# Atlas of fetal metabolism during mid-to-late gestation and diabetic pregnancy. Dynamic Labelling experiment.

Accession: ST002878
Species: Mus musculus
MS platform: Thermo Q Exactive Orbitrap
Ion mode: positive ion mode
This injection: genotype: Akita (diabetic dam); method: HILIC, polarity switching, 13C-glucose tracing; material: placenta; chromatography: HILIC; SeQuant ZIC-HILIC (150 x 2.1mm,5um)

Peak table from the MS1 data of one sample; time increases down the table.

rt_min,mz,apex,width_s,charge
23.03,89.0600,2.1e4,36,-
23.03,177.1268,2.0e4,10,-
23.03,258.2418,2.0e4,13,-
23.03,219.9821,1.8e4,20,-
23.03,166.0858,1.5e4,14,-
23.03,111.0805,1.4e4,82,-
23.03,121.1011,1.4e4,17,-
23.03,135.1163,1.3e4,17,-
23.03,195.1373,1.3e4,14,-
23.03,164.9295,1.2e4,31,-
23.03,217.1580,1.2e4,10,-
23.03,243.1483,1.2e4,17,-
23.03,133.1007,1.1e4,24,-
23.03,171.1373,1.1e4,20,-
23.03,191.1635,1.1e4,20,-
23.03,127.1115,1.1e4,119,-
23.03,178.9557,1.1e4,17,-
23.03,335.1561,1.1e4,23,-
23.03,255.2307,1.1e4,30,-
23.03,153.1270,9.5e3,24,-
23.03,287.2204,9.4e3,13,-
23.03,284.9193,9.2e3,56,-
23.03,139.0749,9.0e3,512,-
23.03,167.1062,8.9e3,558,-
23.03,291.1690,8.7e3,13,-
23.03,81.0702,8.5e3,165,-
23.03,215.1633,7.8e3,319,-
23.03,143.9844,7.8e3,39,-
23.03,185.1530,6.7e3,43,-
23.03,227.1263,6.4e3,23,-
23.03,123.9642,6.4e3,20,-
23.03,157.0855,5.8e3,385,-
23.03,129.0907,5.7e3,319,-
23.09,144.9817,7.4e4,20,-
23.09,158.1535,7.3e4,17,1
23.09,250.1767,7.1e4,14,-
23.09,238.1791,6.6e4,14,-
23.09,117.0698,6.0e4,14,-
23.09,173.1167,5.6e4,17,-
23.09,95.0857,4.7e4,14,-
23.09,211.1686,4.6e4,14,-
23.09,194.1143,4.4e4,14,-
23.09,170.1170,4.4e4,14,-
23.09,193.1581,4.0e4,14,-
23.09,280.2624,3.6e4,10,-
23.09,146.9799,3.4e4,20,-
23.09,153.0905,3.4e4,14,-
23.09,336.3244,3.4e4,10,-
23.09,335.1238,3.2e4,17,-
23.09,135.0801,3.2e4,14,-
23.09,219.0983,2.8e4,17,-
23.09,272.2572,2.8e4,14,-
23.09,142.1223,2.7e4,14,-
23.09,222.1481,2.6e4,17,-
23.09,186.1847,2.6e4,10,-
23.09,197.1530,2.5e4,20,-
23.09,125.0960,2.5e4,17,-
23.09,214.1793,2.4e4,14,-
23.09,175.1476,2.4e4,14,-
23.09,119.0854,2.3e4,20,-
23.09,200.1638,2.2e4,14,-
23.09,123.1167,2.0e4,20,-
23.09,137.0956,2.0e4,20,-
23.09,198.1846,1.9e4,10,-
23.09,226.1794,1.9e4,14,-
23.09,156.1378,1.9e4,17,-
23.09,107.0856,1.8e4,17,-
23.09,154.1221,1.5e4,17,-
23.09,168.1378,1.5e4,13,-
23.09,121.9660,1.4e4,20,-
23.09,256.2262,1.3e4,10,-
23.09,209.1532,1.3e4,14,-
23.09,183.1011,1.2e4,17,-
23.09,152.1065,1.1e4,24,-
23.09,151.1113,1.1e4,23,-
23.09,139.1113,9.8e3,568,-
23.09,186.1483,9.8e3,14,-
23.09,112.0758,9.5e3,51,-
23.09,223.1684,9.4e3,14,-
23.09,169.1218,9.3e3,20,-
23.09,137.1320,9.2e3,24,-
23.09,182.1172,9.2e3,14,-
23.09,93.0701,9.1e3,27,-
23.09,235.1686,8.5e3,151,-
23.09,171.1008,8.0e3,23,-
23.09,165.1019,7.7e3,17,-
23.09,140.1065,7.6e3,24,-
23.09,181.1217,7.4e3,33,-
23.09,272.9140,7.4e3,60,-
23.09,142.9476,7.1e3,23,-
23.09,191.1788,6.8e3,14,-
23.09,126.0549,6.7e3,23,-
23.09,105.0699,6.1e3,34,-
23.14,360.3219,7.1e4,13,-
23.14,228.2313,5.7e4,10,-
23.14,200.2002,5.5e4,13,-
23.14,172.1690,3.7e4,13,-
23.14,210.1846,3.0e4,13,-
23.14,125.0708,2.9e4,17,-
23.14,144.1379,2.5e4,13,-
23.14,162.9529,1.7e4,37,-
23.14,112.1078,1.5e4,27,-
23.14,169.1330,1.5e4,24,-
23.14,222.1845,1.4e4,13,-
23.14,206.9426,1.3e4,50,-
23.14,209.0591,1.1e4,24,-
23.14,284.2937,1.1e4,10,-
23.14,166.1222,1.0e4,17,-
23.14,151.0861,9.8e3,23,-
23.14,184.1691,7.0e3,31,-
23.14,316.9038,6.8e3,60,-
23.14,138.0908,5.7e3,37,-
23.14,484.8933,5.3e3,67,-
23.14,202.9453,5.3e3,66,-
23.14,138.0658,4.6e3,338,-
23.20,122.0962,4.2e4,17,-
23.20,295.0691,3.5e4,10,-
23.20,113.1089,1.4e4,13,-
23.20,180.1014,9.4e3,24,-
23.26,95.0606,6.3e4,62,-
23.26,136.0753,6.8e3,415,-
23.26,137.0706,3.7e3,17,-
23.31,680.4776,5.5e4,24,1
23.31,274.2729,5.0e4,14,-
23.31,341.3510,1.4e4,28,1
23.31,158.0959,1.4e4,14,-
23.31,369.3823,1.3e4,28,-
23.31,122.0600,9.4e3,51,-
23.31,285.2888,7.2e3,31,-
23.31,762.7629,4.5e3,21,-
23.31,124.0390,4.5e3,31,-
23.31,383.1262,4.3e3,41,-
23.31,212.9351,3.0e3,34,-
23.37,246.2418,6.5e4,17,-
23.37,128.9484,4.4e4,62,-
23.37,216.0657,3.2e4,102,-
23.37,218.2107,2.2e4,21,-
23.37,685.4326,2.0e4,24,1
23.37,313.3198,1.5e4,31,1
23.37,112.1080,1.3e4,38,-
23.37,144.0804,8.1e3,17,-
23.37,387.1600,4.5e3,45,-
23.37,169.0718,3.6e3,77,-
23.37,115.0502,3.5e3,27,-
23.43,145.0755,1.3e4,21,-
23.43,154.0526,1.0e4,59,-
23.43,409.1419,5.7e3,48,-
23.43,130.0648,3.7e3,163,-
23.48,512.5017,5.4e3,24,-
23.48,100.0394,4.0e3,77,-
23.48,268.1030,3.8e3,149,-
23.48,150.1119,3.7e3,38,-
23.48,88.0396,2.9e3,97,-
23.54,168.0684,5.7e4,72,-
23.54,90.0916,4.0e4,94,-
23.54,182.0840,4.4e3,90,-
23.54,146.1171,3.7e3,156,-
23.54,171.1006,3.4e3,94,-
23.54,170.0642,2.8e3,56,-
23.60,647.4562,1.3e4,31,1
23.60,128.9648,3.9e3,42,-
23.66,206.0241,9.6e3,87,-
23.66,128.9369,6.6e3,52,-
23.66,136.1118,5.4e3,52,-
23.66,128.9673,5.0e3,90,-
23.66,160.9664,3.4e3,35,-
23.66,252.9963,3.0e3,21,-
23.66,128.9745,3.0e3,24,-
23.66,771.7808,2.7e3,63,-
23.66,530.4059,2.5e3,38,-
23.72,232.0396,1.4e4,84,-
23.77,130.1223,2.6e4,118,1
23.77,540.5324,4.4e3,35,-
23.77,573.9490,3.6e3,146,-
23.77,751.7714,3.3e3,52,-
23.83,112.1078,2.0e4,45,-
23.83,413.0112,1.3e4,48,-
23.83,415.0120,8.4e3,63,-
23.83,138.0546,3.1e3,35,-
23.83,396.8466,2.5e3,45,-
23.83,272.2573,2.5e3,91,-
23.89,369.0218,5.6e4,56,1
23.89,355.3668,3.8e3,115,-
23.89,124.0965,2.4e3,21,-
23.95,446.9986,2.9e3,32,-
23.95,398.8390,2.6e3,38,-
23.95,132.1014,2.6e3,63,-
23.95,370.1849,2.2e3,24,-
24.01,283.1018,3.6e3,207,-
24.01,446.4241,3.5e3,118,-
24.01,128.9387,3.5e3,28,-
24.01,414.0146,3.1e3,24,-
24.07,112.1229,3.1e3,52,-
24.07,87.0443,2.3e3,32,-
24.07,593.8039,2.3e3,38,-
24.07,198.1846,1.9e3,31,-
24.12,83.0858,3.5e3,94,-
24.12,274.2727,2.5e3,28,-
24.12,230.9154,2.3e3,48,-
24.12,191.0529,2.3e3,52,-
24.18,123.0914,3.1e3,31,-
24.18,388.1949,2.9e3,20,-
24.18,160.9008,2.4e3,56,-
24.24,251.1997,3.1e3,31,-
24.24,445.1180,2.8e3,35,-
24.24,130.0494,2.5e3,52,-
24.24,157.1217,2.2e3,17,-
24.24,212.1637,2.1e3,14,-
24.30,95.0857,6.0e4,28,-
24.41,327.3356,2.6e3,63,-
24.41,291.1691,2.4e3,56,-
24.41,285.1794,2.3e3,38,-
24.47,112.1081,2.7e4,66,-
24.47,280.1611,3.1e3,25,-
24.47,623.8268,2.9e3,35,-
24.47,194.1139,2.7e3,32,-
24.53,95.0857,6.5e4,14,-
24.53,141.1381,3.4e3,52,-
24.53,141.1128,2.5e3,28,-
24.53,432.2785,2.4e3,59,-
24.59,128.9483,4.6e4,108,-
24.59,103.0866,3.7e3,177,-
24.59,718.7984,3.6e3,87,-
24.59,331.0009,2.5e3,31,-
24.59,275.2568,2.5e3,59,-
24.59,314.3041,2.4e3,39,-
24.65,128.9691,6.0e3,101,-
24.70,209.1528,2.8e3,87,-
24.70,813.7715,2.5e3,35,-
24.70,138.0907,2.4e3,59,-
24.76,112.1195,6.5e3,49,-
24.76,361.0319,3.4e3,186,-
24.76,140.0695,2.4e3,39,-
24.82,112.1078,2.8e4,25,-
24.82,112.1249,5.0e3,52,-
24.82,689.7717,4.1e3,90,-
24.82,762.7618,3.0e3,66,-
24.82,128.9319,2.9e3,45,-
24.82,163.0384,2.5e3,94,-
24.82,398.8833,2.5e3,31,-
24.82,286.2729,2.5e3,87,-
24.82,255.2307,2.3e3,70,-
24.88,488.4149,3.2e3,80,-
24.88,416.2127,2.3e3,17,-
24.94,101.0790,2.5e3,56,-
25.00,95.0857,7.3e4,38,-
25.00,133.0856,3.7e3,173,-
25.00,360.3219,3.3e3,17,-
25.00,258.2419,2.4e3,31,-
25.05,112.1230,3.5e3,112,-
25.05,128.9746,2.7e3,35,-
25.05,249.1839,2.7e3,35,-
25.05,623.8261,2.4e3,21,-
25.11,169.1328,2.4e3,31,-
25.11,178.1332,2.4e3,21,-
25.17,150.1119,3.9e3,52,-
25.17,96.0786,3.1e3,118,-
25.17,539.8446,2.4e3,35,-
25.22,102.0914,2.6e4,97,-
25.22,605.7906,1.2e4,196,-
25.22,112.0506,3.7e3,172,-
25.22,78.9560,2.4e3,59,-
25.22,371.3141,1.8e3,21,-
25.28,327.3357,3.5e3,28,-
25.28,206.0662,2.6e3,24,-
25.28,678.7823,2.6e3,17,-
25.28,132.1013,2.3e3,24,-
25.28,157.1218,2.2e3,42,-
25.34,112.1081,2.8e4,63,1
25.34,234.0825,2.5e3,24,-
25.40,90.0916,3.3e4,31,-
25.40,321.0397,3.9e3,214,-
25.40,529.9231,3.7e3,190,-
25.40,213.1840,3.3e3,139,-
25.40,143.0809,3.1e3,27,-
25.40,103.9557,3.0e3,63,-
25.40,280.2623,3.0e3,31,-
25.40,749.7989,2.8e3,76,-
25.40,526.4289,2.7e3,70,-
25.46,950.7358,4.1e3,245,-
25.46,183.1374,3.1e3,91,-
25.46,678.7681,2.6e3,24,-
25.46,140.0688,2.6e3,31,-
25.46,452.3196,2.5e3,48,-
25.51,128.9625,7.2e3,165,-
25.51,141.1020,3.0e3,28,-
25.51,388.2524,3.0e3,118,-
25.51,795.7355,2.8e3,107,-
25.51,388.1950,2.1e3,48,-
25.57,128.9683,7.5e3,69,-
25.57,234.9291,5.7e3,69,-
25.57,910.7186,3.5e3,144,-
25.57,286.2729,2.6e3,17,-
25.57,123.0914,2.4e3,31,-
25.57,171.0999,2.1e3,28,-
25.63,128.9483,5.3e4,73,-
25.63,447.3456,4.5e3,161,-
25.63,398.8835,4.0e3,65,-
25.63,773.7541,3.7e3,45,-
25.63,251.1996,2.7e3,17,-
25.63,179.1061,2.5e3,28,-
25.68,90.0916,3.5e4,14,-
25.68,932.6993,4.8e3,241,-
25.68,466.8546,4.4e3,97,-
25.68,507.9779,3.8e3,228,-
25.68,98.9843,3.2e3,62,-
25.68,393.4423,2.9e3,42,-
25.68,299.3045,2.7e3,48,-
25.68,463.9518,2.6e3,73,-
25.68,802.7797,2.5e3,28,-
25.75,105.0740,2.6e3,48,-
25.75,244.1322,2.5e3,28,-
25.80,128.9482,5.3e4,55,-
25.80,100.0758,3.7e4,17,-
25.80,91.0545,2.6e4,35,-
25.80,771.7813,4.3e3,97,-
25.80,615.8114,3.9e3,90,-
25.80,813.7709,3.5e3,56,-
25.80,280.1612,2.7e3,38,-
25.80,262.1427,2.4e3,52,-
25.86,83.0859,3.7e3,82,-
25.86,156.0764,3.4e3,93,-
25.86,97.0762,3.1e3,25,-
25.86,288.1431,2.5e3,25,-
25.92,230.2469,2.2e4,34,1
25.92,884.7899,4.3e3,245,-
25.92,128.9312,4.1e3,45,-
25.92,404.4330,4.1e3,128,-
25.92,128.9737,3.2e3,17,-
25.92,855.7633,3.1e3,83,-
25.92,163.0383,2.8e3,42,-
25.92,279.0999,2.8e3,110,-
25.92,99.0805,2.6e3,107,-
25.92,101.0711,2.4e3,21,-
25.92,526.4290,2.3e3,34,-
25.92,85.0650,2.2e3,21,-
25.97,112.1082,2.6e4,62,1
25.97,848.7177,5.9e3,123,-
25.97,128.9749,4.3e3,24,-
25.97,623.8266,4.1e3,79,-
25.97,319.9026,2.9e3,72,-
25.97,249.1841,2.4e3,55,-
26.03,95.0857,7.9e4,72,-
26.03,130.1587,4.3e4,111,-
26.03,667.7903,8.5e3,169,-
26.03,866.7238,3.9e3,38,-
26.03,250.9991,3.6e3,191,-
26.09,762.7630,4.7e3,133,-
26.09,581.8353,4.5e3,165,-
26.09,212.1048,4.2e3,34,-
26.09,718.7999,3.6e3,45,-
26.09,530.4062,3.2e3,31,-
26.09,128.9919,3.1e3,65,-
26.09,84.9634,3.1e3,48,-
26.09,283.2816,3.0e3,21,-
26.09,242.1572,3.0e3,55,-
26.09,150.1118,2.9e3,38,-
26.09,87.0443,2.9e3,27,-
26.09,526.8815,2.9e3,51,-
26.09,88.0218,2.5e3,31,-
26.15,102.0915,2.6e4,55,-
26.15,815.7448,4.0e3,116,-
26.15,314.1780,3.6e3,238,-
26.15,212.9351,3.6e3,179,-
26.15,181.0966,3.2e3,120,-
26.15,542.3189,3.2e3,72,-
26.15,888.7378,3.1e3,58,-
26.15,241.2154,3.0e3,38,-
26.21,112.1241,4.9e3,38,-
26.21,149.1168,3.5e3,51,-
26.21,824.7628,3.4e3,69,-
26.21,128.8361,3.0e3,51,-
26.21,123.9641,2.8e3,75,-
26.26,90.0916,3.4e4,35,-
26.26,462.8183,2.6e3,20,-
26.32,130.1587,4.9e4,17,-
26.32,141.1382,3.7e3,137,-
26.32,143.0809,3.4e3,85,-
26.38,432.2787,2.4e3,38,-
26.38,552.3884,2.2e3,48,-
26.43,128.9488,5.0e4,92,-
26.43,274.9248,5.1e3,38,-
26.43,835.7537,3.8e3,131,-
26.43,124.0870,3.6e3,159,-
26.43,280.2625,2.7e3,24,-
26.43,251.1993,2.6e3,20,-
26.43,198.1845,2.4e3,27,-
26.43,171.1007,2.0e3,38,-
26.49,128.9368,7.9e3,41,-
26.49,603.8178,7.6e3,113,-
26.49,133.1005,3.1e3,24,-
26.55,128.9483,5.4e4,92,-
26.55,202.2158,9.8e3,24,-
26.55,625.7837,5.9e3,54,-
26.55,72.0448,3.5e3,58,-
26.55,554.8121,3.5e3,117,-
26.55,169.1330,2.8e3,20,-
26.60,130.1587,5.6e4,21,-
26.60,112.1082,2.8e4,62,-
26.60,711.7526,3.8e3,147,-
